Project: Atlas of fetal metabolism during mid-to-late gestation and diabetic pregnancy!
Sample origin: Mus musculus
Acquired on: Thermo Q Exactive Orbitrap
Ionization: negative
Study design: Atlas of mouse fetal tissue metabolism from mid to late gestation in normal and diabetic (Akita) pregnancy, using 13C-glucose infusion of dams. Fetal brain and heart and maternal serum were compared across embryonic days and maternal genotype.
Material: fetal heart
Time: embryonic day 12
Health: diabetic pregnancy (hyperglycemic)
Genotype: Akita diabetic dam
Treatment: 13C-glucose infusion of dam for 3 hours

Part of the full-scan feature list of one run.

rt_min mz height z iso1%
19.08 618.6466 4.6e4 - -
19.08 160.9549 4.3e4 - -
19.08 598.6632 3.7e4 - -
19.08 202.9164 3.5e4 - -
19.08 174.9224 3.5e4 - -
19.08 718.6013 2.9e4 - -
19.08 519.7212 2.7e4 - -
19.08 508.7307 2.4e4 - -
19.08 620.6446 2.4e4 - -
19.08 619.6773 2.3e4 - -
19.08 562.7104 1.9e4 - -
19.08 144.9527 1.9e4 - -
19.08 550.7213 1.9e4 - -
19.08 577.6861 1.8e4 - -
19.08 74.9724 1.7e4 - -
19.08 764.6275 1.7e4 - -
19.08 72.9762 1.7e4 - -
19.08 160.9756 1.5e4 - -
19.14 496.7091 1.3e5 - -
19.14 162.9519 8.0e4 - -
19.14 558.7091 6.1e4 - -
19.14 498.7072 5.5e4 - -
19.14 658.6650 5.3e4 - -
19.14 512.6826 5.0e4 - -
19.14 680.6469 4.0e4 1 59
19.14 182.9964 3.6e4 - -
19.14 536.7007 3.0e4 - -
19.14 660.6629 2.6e4 1 59
19.14 780.6031 2.4e4 - -
19.14 498.7717 2.3e4 - -
19.14 125.9581 2.1e4 - -
19.14 698.6182 1.9e4 - -
19.14 639.6545 1.7e4 - -
19.14 720.6647 1.6e4 - -
19.14 407.7901 1.4e4 - -
19.20 116.9434 6.9e4 - -
19.20 634.6199 3.3e4 - -
19.20 696.6207 3.3e4 - -
19.20 840.5380 2.2e4 - -
19.20 498.7360 1.7e4 - -
